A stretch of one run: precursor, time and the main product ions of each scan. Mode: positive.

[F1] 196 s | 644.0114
141.0981/351
191.0890/360
518.0735/332
520.0245/389
524.6815/323
565.2137/313
575.4338/351
591.6422/351
602.0294/1850
615.2484/323
622.0311/493
641.0058/2457
641.5052/987
644.0115/9999

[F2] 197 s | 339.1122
105.0252/411
175.0847/537
199.0876/521
209.0983/395
226.0762/490
261.1192/474
261.8050/411
269.9940/584
285.0902/537
300.9530/537
320.1356/458
331.2320/458
337.0680/1627
337.1050/9999

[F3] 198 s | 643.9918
270.0019/2735
290.0084/2563
303.1064/2648
307.1407/2991
406.0148/2392
407.2433/2479
437.9745/2479
479.2930/2648
480.5810/3248
508.1895/2906
516.1387/2735
602.0185/8375
640.2647/3075
640.9985/9999

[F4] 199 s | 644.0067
127.0909/485
180.0887/587
268.9907/558
275.1773/455
293.0392/543
321.0471/499
571.2006/455
602.0274/1556
628.7427/455
634.7287/441
641.0065/1629
641.5042/529
642.1102/690
644.0131/9999

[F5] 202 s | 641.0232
168.1181/2000
234.1281/2200
293.1051/2000
312.9560/1934
406.3403/2000
448.0184/2267
468.9727/2468
504.8538/2000
506.2198/2667
526.0791/2667
540.0206/2333
542.0109/2667
542.7339/2734
602.0174/9999

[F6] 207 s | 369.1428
134.0578/3713
138.0201/2856
146.0936/3903
149.1053/3047
197.9987/3523
270.9109/2761
287.0538/9999
296.9617/3427
298.9951/3427
321.2028/3332
324.1012/3713
357.9957/3523
360.1418/3047
366.7881/2951

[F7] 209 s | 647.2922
237.0280/3047
297.0311/940
337.1042/1514
381.0650/1329
423.0925/1268
441.0821/981
497.0744/2025
498.0901/1451
539.0952/1247
557.1008/1472
558.1019/1125
644.0063/9999
645.0026/3293
647.3007/1595

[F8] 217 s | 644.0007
188.9772/2333
244.0910/2133
244.9244/3200
290.9370/2533
311.9430/2533
329.0124/2466
362.3014/3000
396.1313/2133
601.9317/3000
602.0269/9999
603.0026/2066
622.0281/3266
640.9911/4066
642.1508/2133

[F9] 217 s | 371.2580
120.9754/3647
165.0708/2641
179.0285/2390
269.1876/3144
311.9141/2766
335.2386/3711
338.9953/2829
349.0016/6479
352.9267/3396
353.2537/8930
354.2505/4465
358.0147/2578
369.3462/3459
371.2625/9999

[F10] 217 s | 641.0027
235.1311/1286
245.1123/1369
347.0189/1369
351.9693/1369
368.4469/1784
401.0972/1369
428.6552/1660
498.5945/1494
574.9599/1328
589.1975/1245
602.0186/4067
622.0447/1328
639.2357/1328
641.0001/9999

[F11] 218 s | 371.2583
121.0633/1666
157.1031/3130
183.1182/2154
223.1473/1463
265.1397/1463
269.9355/1788
299.1761/1544
324.1364/1788
335.1466/1463
348.9692/1423
353.2424/9999
354.2540/2398
358.0107/3088
360.0121/1463

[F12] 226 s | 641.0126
107.0540/1240
116.0689/1446
191.0535/1322
273.1254/1240
283.1097/1322
325.1066/1157
332.8690/1157
374.1223/1280
395.9688/1322
506.2684/1363
575.2247/1116
602.0248/2438
616.1898/1280
641.0049/9999

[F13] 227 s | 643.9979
191.1137/3662
215.1051/3942
274.9257/4788
297.1158/4504
383.1567/4366
418.9998/3942
455.9538/5490
473.2644/4366
553.6072/3942
579.0908/3942
600.6471/3802
602.0179/9999
640.9780/5917
641.4990/8027

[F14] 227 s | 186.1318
75.0270/2199
97.0343/893
107.0534/1134
124.0163/997
127.0947/790
140.9938/1340
143.9973/1031
163.1152/9999
163.9646/997
180.0201/997
181.1268/4089
181.9482/1340
182.1400/1306
186.1305/2370

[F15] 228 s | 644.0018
83.0157/424
201.0035/520
241.1462/438
253.1995/493
322.0711/451
491.0246/438
496.5785/561
518.0022/506
571.1938/493
582.1415/520
602.0272/1983
623.5289/506
641.0021/1833
644.0085/9999

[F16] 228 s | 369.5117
195.1022/4748
243.9321/6967
247.9218/4848
252.1969/3940
276.7107/4140
287.9417/5151
290.0565/3940
339.0075/6767
348.4018/4343
348.7180/6264
348.9973/6464
350.0070/3635
358.0158/9999
366.0101/3737

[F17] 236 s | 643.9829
85.0275/3547
85.0674/4406
135.1150/3654
182.0816/3009
243.9461/3868
333.8207/4086
433.3387/4191
452.8473/3332
550.4395/3332
564.8179/3225
578.4294/3116
588.5658/3547
640.6129/3332
641.0004/9999

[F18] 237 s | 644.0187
183.2237/541
189.0652/541
254.9275/555
270.9756/526
299.1038/585
335.1999/629
399.2865/512
532.0157/570
545.3722/585
602.0237/3288
622.0295/512
640.9938/1564
641.5076/1739
644.0110/9999

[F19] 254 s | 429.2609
89.0586/393
122.0714/278
157.1566/335
184.0733/270
185.1298/270
197.0171/335
353.2486/638
357.0910/254
371.2571/573
394.0027/295
395.1394/286
417.7483/254
427.2429/278
429.2619/9999

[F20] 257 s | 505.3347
89.0605/303
124.0794/374
133.0854/330
144.0794/303
175.0950/358
177.1119/1127
196.0878/335
199.0922/352
207.0552/313
235.7922/275
388.7102/275
499.8175/324
503.5326/313
505.3333/9999

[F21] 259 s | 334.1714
110.9757/2049
115.0732/2049
149.0601/6391
150.0642/2705
213.1738/2951
214.0986/2458
237.1510/5082
246.1576/6801
255.1602/9999
281.0368/2622
308.8938/3032
310.9651/3442
322.1288/2868
331.2018/2868

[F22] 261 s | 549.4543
80.0553/2761
89.0596/8539
102.0680/4489
124.0804/6899
133.0858/9999
144.0778/2822
146.0950/2215
155.0950/1949
166.0897/2274
177.1136/6142
188.0973/1359
210.1142/2201
279.8201/1433
395.2203/1433

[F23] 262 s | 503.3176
102.0672/1056
124.0801/4472
133.0849/2019
146.0938/1522
251.0727/1025
276.1551/1118
288.8140/1087
305.1186/1025
312.0253/1273
357.9382/1957
493.8732/1025
501.2425/1366
501.3520/1553
503.3234/9999

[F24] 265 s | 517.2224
87.0455/1739
89.0599/2329
124.0798/1398
133.0844/1211
142.9387/9999
149.0849/1056
160.9481/1056
166.0913/2298
168.1080/2391
177.1155/3166
322.3389/1242
421.1033/1149
470.1026/1118
517.2240/6489

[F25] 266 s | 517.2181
89.0595/2929
133.0873/4182
142.9384/9999
146.0958/828
160.9459/2441
177.1149/1720
210.1189/1189
232.1351/1359
276.1577/870
295.7467/785
419.2497/955
487.0505/828
490.1962/934
517.2177/8681

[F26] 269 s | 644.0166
102.0677/1127
133.0862/3093
144.0742/1511
168.1029/1271
177.1120/1271
188.1046/935
207.7872/1079
276.8358/959
329.8745/935
469.3115/1223
529.2142/983
602.0230/1318
641.0004/2158
644.0098/9999

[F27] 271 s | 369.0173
179.0129/4677
227.9587/5483
230.0526/5000
246.9209/7094
247.9292/6127
253.0678/5644
254.0609/5322
274.9196/8388
301.0300/4677
328.7004/4838
339.0092/9999
342.8128/4838
346.1074/5161
359.9987/5483

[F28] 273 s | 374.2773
159.1150/604
171.1159/530
199.1474/652
213.1640/882
227.1807/561
239.1792/1094
245.1523/942
247.1692/432
254.1997/581
273.1847/490
337.2536/536
355.2639/9999
356.2670/3154
374.2780/756

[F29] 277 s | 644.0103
133.1019/637
177.1115/1067
188.1002/1211
190.1333/862
356.7296/637
380.4135/945
587.1953/677
602.0244/760
613.2066/718
622.0237/739
641.0197/945
641.5005/842
642.4808/739
644.0123/9999

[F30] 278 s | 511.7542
119.0858/500
147.1172/574
207.0330/643
219.0173/638
279.0395/1998
335.0334/1276
425.1002/600
481.0867/1418
482.0891/521
491.2433/1301
500.2475/9999
500.7469/6630
501.2517/2258
501.7464/563

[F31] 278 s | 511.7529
203.0197/523
261.0262/529
279.0399/1457
293.0222/735
335.0320/903
425.0966/679
481.0883/1919
482.0934/511
491.2384/1439
491.7460/922
500.2447/9999
500.7505/6157
501.2547/1981
501.7492/816

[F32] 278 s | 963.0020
185.0438/837
199.0242/752
331.0993/2439
415.1220/1481
423.3692/1177
427.1180/1116
441.3711/1407
445.1278/2379
489.1225/2099
507.1334/9999
508.1378/2075
525.1417/1177
657.3815/716
963.0082/1116

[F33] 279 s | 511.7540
237.0300/602
261.0261/699
279.0406/1011
280.0702/591
325.2916/527
335.0307/806
481.0765/1290
491.2468/806
491.7491/624
500.2455/9999
500.7549/3730
501.2461/2558
501.7476/785
502.2480/634

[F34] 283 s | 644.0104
102.0701/610
124.0800/630
178.1182/649
325.9855/827
338.1732/610
382.0411/610
395.2870/1200
399.9024/590
537.8155/689
583.5234/964
601.9951/630
637.6846/630
641.5185/728
644.0128/9999

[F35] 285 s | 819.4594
185.0406/3303
224.9360/2521
269.0600/3217
299.0666/2607
299.0837/2695
324.1064/3390
342.0302/2434
361.0762/9999
437.9621/2781
468.9023/2695
537.2811/3303
651.1802/2781
687.2489/3129
715.0109/2869

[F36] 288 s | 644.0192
133.0861/9999
146.1037/4211
163.0137/3597
166.0946/2894
221.1379/2719
281.2509/2894
332.1731/3683
437.9999/2719
466.4893/2543
502.2499/2455
601.9997/4386
605.4077/2807
640.9567/4033
641.0001/6927

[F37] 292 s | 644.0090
119.9348/1077
124.0802/1200
177.1073/1016
251.1098/1384
297.0893/1077
351.9730/1046
389.1948/923
391.1895/892
567.7127/923
602.0198/1538
616.1395/1138
617.4849/984
641.4923/923
644.0076/9999

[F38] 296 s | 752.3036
213.0075/1130
279.0399/1130
282.1022/1438
303.0267/1164
331.2871/1096
347.1803/1369
375.8491/1096
425.1113/1061
472.8265/1233
549.2343/1199
590.7454/1130
655.5920/1267
741.7426/1096
752.3101/9999

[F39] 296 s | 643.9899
85.0605/3693
89.0570/4671
191.9457/3586
256.1004/3152
377.2192/3693
447.1270/3042
473.2950/3042
527.0009/3152
540.0068/3804
589.2526/3260
602.0324/6735
637.3276/4237
639.0175/3042
641.0096/9999

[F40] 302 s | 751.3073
99.9860/967
337.1073/814
394.0506/814
421.4902/1043
437.1942/9999
438.1975/2544
439.1963/1349
451.3748/890
461.6513/788
472.5604/763
487.1591/763
622.0255/1323
710.9778/992
743.6305/840

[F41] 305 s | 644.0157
119.0802/1057
218.0468/857
303.9091/1114
325.1186/1086
410.8193/1114
455.0270/1171
526.4667/1028
578.0981/914
602.0132/1057
622.0134/1171
623.1788/886
641.0057/1057
642.3281/1114
644.0078/9999

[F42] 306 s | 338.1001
95.0861/6941
112.9929/6387
117.9960/6941
123.1163/7778
128.9485/6664
137.0151/6664
161.1316/5553
191.1054/5276
207.0150/6941
214.9388/5833
279.8429/9999
280.9179/6941
299.0329/6941
322.1697/6664

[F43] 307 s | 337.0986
200.0384/451
221.0363/193
231.0824/193
234.0965/267
249.0996/258
266.9926/212
272.0941/212
273.9933/230
295.1513/276
313.2014/202
318.0745/304
330.1769/294
335.1865/267
337.1036/9999

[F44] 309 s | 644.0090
133.0784/484
169.9561/591
190.1198/609
247.0029/466
336.7696/520
337.1137/573
486.2090/466
541.1075/502
551.2219/538
569.2257/502
595.4776/466
602.0071/1111
640.9993/484
644.0106/9999

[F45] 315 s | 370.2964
85.0270/9892
246.9181/3789
247.9336/7577
264.2705/5263
265.9940/3789
284.9409/5683
299.7993/3684
307.9855/6420
339.0027/5263
348.0013/4946
360.0052/4841
368.0309/5893
368.2786/8212
370.3002/9999

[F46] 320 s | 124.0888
82.0719/572
84.9600/547
105.8501/572
122.0283/895
124.0862/9999

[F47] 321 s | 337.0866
85.0272/6251
120.0811/9066
123.1169/7814
128.0800/8747
135.0042/6562
167.0191/8125
181.0697/5936
181.0921/7188
195.0398/7188
216.9569/6562
232.9922/8747
273.9636/8125
294.1239/7499
335.2237/9999

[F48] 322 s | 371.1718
85.0284/9999
167.1447/4215
229.9278/3236
289.9362/3628
313.9463/3236
328.0032/3529
339.2815/3433
346.8202/4020
349.0025/3334
349.2194/4316
349.9992/4119
352.0459/3433
358.0052/8728
369.2635/3433

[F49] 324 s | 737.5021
152.1100/393
154.9370/378
257.1041/422
274.1641/408
380.0589/378
383.8556/437
459.7316/509
613.3069/393
617.9828/466
622.7803/408
694.1200/451
716.0231/597
734.5547/553
737.5034/9999

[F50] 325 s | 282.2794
93.0716/923
109.0919/796
124.0884/955
135.1168/923
141.9609/892
143.1438/1019
167.1490/1274
173.0516/860
184.2088/828
244.9088/860
247.2386/1560
250.9245/1210
263.0738/1019
282.2818/9999

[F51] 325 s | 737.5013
117.0933/479
233.1707/268
235.8919/227
282.2804/236
381.2553/227
406.9352/284
414.9980/227
446.0048/373
461.0916/236
645.0169/268
670.0467/382
679.9446/244
722.3550/325
737.5034/9999

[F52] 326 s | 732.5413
117.0924/6406
163.0446/4270
184.0748/7192
303.1268/3371
484.2762/3371
530.9707/3371
566.1688/3484
610.2164/3371
648.1865/3820
652.0405/3259
676.5637/4494
698.4416/4494
715.5123/5844
732.5455/9999

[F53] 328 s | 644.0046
120.9787/655
179.0158/710
199.1239/683
295.0384/738
372.9092/683
421.0178/683
456.2571/1202
471.3407/683
496.1478/1066
558.9565/874
602.0265/984
603.0611/683
641.2884/1038
644.0111/9999

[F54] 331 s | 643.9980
124.0840/5999
176.1182/5817
182.1281/4730
213.0359/4730
403.7331/5636
465.2740/5999
467.3760/4911
475.1887/5092
530.4806/4730
601.3555/4730
602.0085/9999
624.1762/6728
631.0658/5092
640.9978/8726

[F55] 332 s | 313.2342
84.0823/1031
105.0287/893
116.0055/928
149.0599/3161
175.0996/1100
176.0367/859
196.0897/962
214.9273/1237
215.0631/859
243.0325/893
244.1812/1065
248.9007/1340
292.8059/1134
313.2328/9999

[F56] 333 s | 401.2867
131.9731/1149
140.9635/980
217.9814/1047
259.1330/1014
312.2066/980
313.0686/980
313.9870/1182
334.9898/1081
347.1564/1014
361.8935/1014
369.0010/1621
371.2427/1047
376.9938/2568
401.2914/9999

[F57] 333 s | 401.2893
123.1170/1534
133.0317/1041
133.9694/2192
163.0335/931
247.9312/1699
313.1172/1260
366.9977/2549
377.0070/3232
377.9969/1479
381.6501/931
382.0134/2411
398.3310/959
399.2332/1452
401.2868/9999

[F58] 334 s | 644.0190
152.9720/4462
166.0876/5232
281.8803/4616
300.2863/4308
466.3415/4308
483.1496/4462
533.4221/5232
556.1151/5694
595.0765/4462
602.3928/5694
629.8880/7077
641.0031/9233
641.0214/9999
641.5093/6307

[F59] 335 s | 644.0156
204.1278/301
213.1680/423
232.1336/312
325.9308/312
337.1113/379
373.2172/289
428.9906/367
491.3018/301
528.1962/345
532.6196/367
561.8555/356
641.0172/1013
641.4957/468
644.0123/9999

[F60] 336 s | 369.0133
85.0267/6303
95.0875/7172
116.0028/6738
133.1007/6088
144.1021/7392
149.0046/6738
152.1163/6088
153.1335/6088
181.0858/7392
253.1224/6957
347.1695/6303
351.0195/8695
357.7126/9999
362.0121/8695

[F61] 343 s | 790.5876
117.0425/6863
126.0569/5490
184.0723/9409
324.0395/8036
337.2103/5490
362.9205/8428
488.1899/9999
507.2343/8036
599.2582/6273
629.2128/5490
697.5961/5686
712.0815/6468
747.0955/5686
758.7727/5295

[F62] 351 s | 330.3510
100.1124/5579
149.0607/9999
173.9208/4809
179.0254/5961
195.9601/6155
225.0859/4614
285.0760/5770
287.0281/6346
290.8790/5770
300.0861/7307
306.0900/6925
307.0365/8466
310.6611/7307
316.9611/6346

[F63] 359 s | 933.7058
243.0913/748
261.0995/1135
319.1982/865
320.2003/538
337.2061/4309
339.2160/321
343.2210/583
355.2167/8871
356.2192/1717
373.2277/1049
635.3942/832
635.4586/9999
636.4624/3632
637.4556/636

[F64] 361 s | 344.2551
83.0847/6457
119.0817/5415
124.0828/5207
149.0340/5415
154.9286/7292
163.0367/7499
163.0766/6249
171.0787/6042
184.0369/6042
284.2793/9999
298.3228/7084
300.2921/5207
313.2066/5834
325.2646/6665

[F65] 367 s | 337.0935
80.9482/5265
131.0654/6583
134.9667/7897
183.0839/6054
186.9611/9999
227.9812/7108
228.9334/6845
251.0781/6317
252.1170/9999
252.9382/5528
268.0673/6583
283.1503/5528
296.1282/5791
314.9298/6583

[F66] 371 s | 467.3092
96.0124/903
135.0071/774
199.9936/1258
227.2103/903
247.1779/1290
284.8747/871
285.6972/1225
294.3256/774
294.8069/839
329.0864/1032
367.1733/903
408.8799/968
464.2733/968
467.3076/9999

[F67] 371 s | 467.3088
117.0906/632
159.0755/446
197.1092/465
224.2014/446
284.1101/743
337.1088/595
357.6918/483
381.2109/595
403.0339/483
427.2319/576
436.2414/446
437.9684/483
464.2793/465
467.3076/9999

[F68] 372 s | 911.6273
104.1059/525
117.0918/319
131.0450/267
184.0725/267
358.8224/257
422.2413/267
454.9011/257
482.3399/350
657.3132/267
694.9095/267
753.3008/267
813.4200/267
858.0217/298
911.6254/9999

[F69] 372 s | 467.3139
135.1009/1104
197.0487/978
203.0211/820
226.0616/788
294.3132/820
313.2040/788
320.9860/757
322.2833/915
326.2791/851
377.1907/788
442.9445/820
448.2672/820
463.2903/788
467.3135/9999

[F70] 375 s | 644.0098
98.9866/437
104.1077/437
145.0493/571
207.0066/571
276.9441/487
317.0692/2839
335.0262/672
460.2965/571
550.1178/454
617.0651/471
624.0692/521
629.3318/605
640.4310/756
644.0125/9999

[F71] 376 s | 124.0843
90.9498/1185
124.0869/9999

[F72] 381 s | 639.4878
321.2081/1122
322.1804/231
337.1087/381
339.2203/8261
340.2228/2944
341.2275/340
343.2174/285
357.1885/415
357.2323/9682
358.2337/2406
359.2339/523
375.2408/4724
376.2489/761
639.4885/9999

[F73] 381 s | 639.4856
147.1271/1322
177.0598/826
219.0724/1074
295.1294/1074
302.2901/1019
321.2127/1900
339.2233/9809
340.2228/1405
357.2289/8925
358.2325/1267
375.2454/5756
376.2448/1791
438.2304/854
639.4865/9999

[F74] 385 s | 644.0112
121.0995/637
140.0042/578
188.9195/597
238.9694/717
317.0663/1673
403.0974/737
456.2232/796
501.1814/677
549.5207/558
577.1357/637
594.8821/657
641.9127/1095
642.3667/618
644.0107/9999

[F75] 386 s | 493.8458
86.0986/1064
88.0397/1673
117.0772/1293
156.0782/1141
166.0572/1103
173.0214/1064
184.0746/9999
185.0856/1064
313.2091/1027
353.2737/1064
353.3105/2585
451.3217/1027
463.2040/1103
475.1321/1064

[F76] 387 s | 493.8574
104.1066/2624
166.0916/1445
181.0245/1064
184.0739/9999
186.1245/1064
284.8901/989
301.2202/1330
310.1852/1141
353.3058/4790
389.2469/1787
436.1773/950
447.2578/1445
455.0032/1216
478.3283/2015

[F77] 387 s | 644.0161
106.0453/6281
126.0544/8140
207.0018/6743
229.1407/6743
233.0296/5813
253.0722/7673
286.9908/5582
306.0208/6281
310.9287/7909
350.2492/7441
521.9962/6281
528.9981/6281
583.4464/9999
609.0513/6045

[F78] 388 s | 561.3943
95.0832/843
217.0884/783
225.1104/632
257.1927/723
288.9020/783
305.0538/663
311.2022/783
362.3683/753
399.2794/1144
431.1854/753
489.2278/753
518.8218/903
540.2108/813
561.3982/9999

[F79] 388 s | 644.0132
123.0827/735
186.0258/809
191.9726/662
264.2771/1152
288.0085/857
317.0552/686
429.2762/662
464.2227/1005
507.3968/931
541.1559/784
556.9107/1299
584.0411/809
623.1078/760
644.0122/9999

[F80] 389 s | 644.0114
161.1163/760
177.1105/958
264.9614/732
277.9538/732
317.0646/1014
333.1782/901
443.2245/788
465.2474/986
569.6326/1070
598.9621/1014
641.0058/1661
641.4241/760
641.8293/788
644.0142/9999

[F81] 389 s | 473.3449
98.9820/767
108.0858/1976
130.8549/737
152.9283/1091
173.0305/708
175.1369/708
180.9081/826
256.8940/796
272.9312/856
303.2247/914
329.0719/796
399.2534/1033
433.2414/1003
473.3488/9999

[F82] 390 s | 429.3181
81.0676/548
103.0793/586
173.0952/529
305.1605/605
339.2910/662
341.3059/1891
372.1764/605
413.3247/718
419.8003/548
426.3779/718
427.2248/548
427.3610/3723
427.4019/586
429.3177/9999

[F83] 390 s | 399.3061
84.0778/1487
85.0282/7431
115.9648/1216
123.1184/2658
140.0024/1351
144.0998/1396
234.0927/1261
254.9261/1442
255.2146/1487
310.3101/1577
311.3183/1711
321.1784/1261
341.2638/2027
399.3053/9999

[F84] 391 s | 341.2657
90.0514/804
95.0122/379
121.0964/349
151.0826/379
154.9460/440
181.0668/728
183.8297/455
192.0928/485
247.0456/319
256.9678/395
283.2623/440
310.1539/455
318.0273/364
341.2648/9999

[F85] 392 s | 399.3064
85.0285/1791
88.0418/767
115.9625/1355
130.9950/895
275.9536/921
310.3073/1048
311.3136/1048
341.2676/793
357.0016/1048
357.2348/1125
365.9787/972
377.0012/972
397.2915/1023
399.3091/9999

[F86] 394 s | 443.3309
85.0290/6527
128.0190/5305
128.1163/7144
175.0311/4694
207.1067/6122
306.2532/5716
353.0505/4694
355.0077/5102
375.9935/5102
379.2540/5102
398.2739/4897
441.2092/9999
441.3496/4897
441.7500/5305

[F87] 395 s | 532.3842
181.1046/9999
208.7986/6827
251.0021/6098
292.0746/7562
402.8925/7072
457.2514/6588
461.5163/7562
469.4777/6827
470.1967/7562
484.1253/9515
514.3297/7806
530.3681/6098
530.4068/6827
530.7747/6827

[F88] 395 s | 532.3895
104.1068/1555
114.8399/1277
122.0530/1389
184.0727/1444
190.9771/1500
202.0847/1722
328.9138/1221
371.2072/1277
375.8581/2333
383.0053/1333
473.2633/1389
491.0865/1889
530.8223/1444
532.3884/9999

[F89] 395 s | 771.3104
87.0456/669
184.0799/962
201.0653/627
248.0926/669
262.0829/586
293.1140/565
485.1193/732
485.1813/9999
486.1863/3955
487.1868/1736
586.1576/607
610.9064/649
643.3141/627
769.3089/607

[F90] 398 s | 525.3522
184.0752/828
199.1245/343
244.1591/343
255.1462/353
287.0887/383
341.3075/2109
342.3102/1200
343.3037/444
365.1913/343
452.7177/414
504.3346/434
508.3147/605
523.3389/383
525.3522/9999

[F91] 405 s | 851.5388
146.9908/1000
271.1221/833
300.1470/1100
377.2670/2300
378.2709/833
381.9594/1000
499.1094/867
499.2263/1333
501.2307/933
605.3840/967
614.1523/967
806.9796/1100
848.6656/1700
851.5359/9999

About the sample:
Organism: Homo sapiens
Acquired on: impact
Material: feces
Time: day 18
Method: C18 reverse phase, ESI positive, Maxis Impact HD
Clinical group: healthy
Extract: ethanol-water (9:1)
Data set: Malawi Legume Study
Keywords: Stool, metabolomics
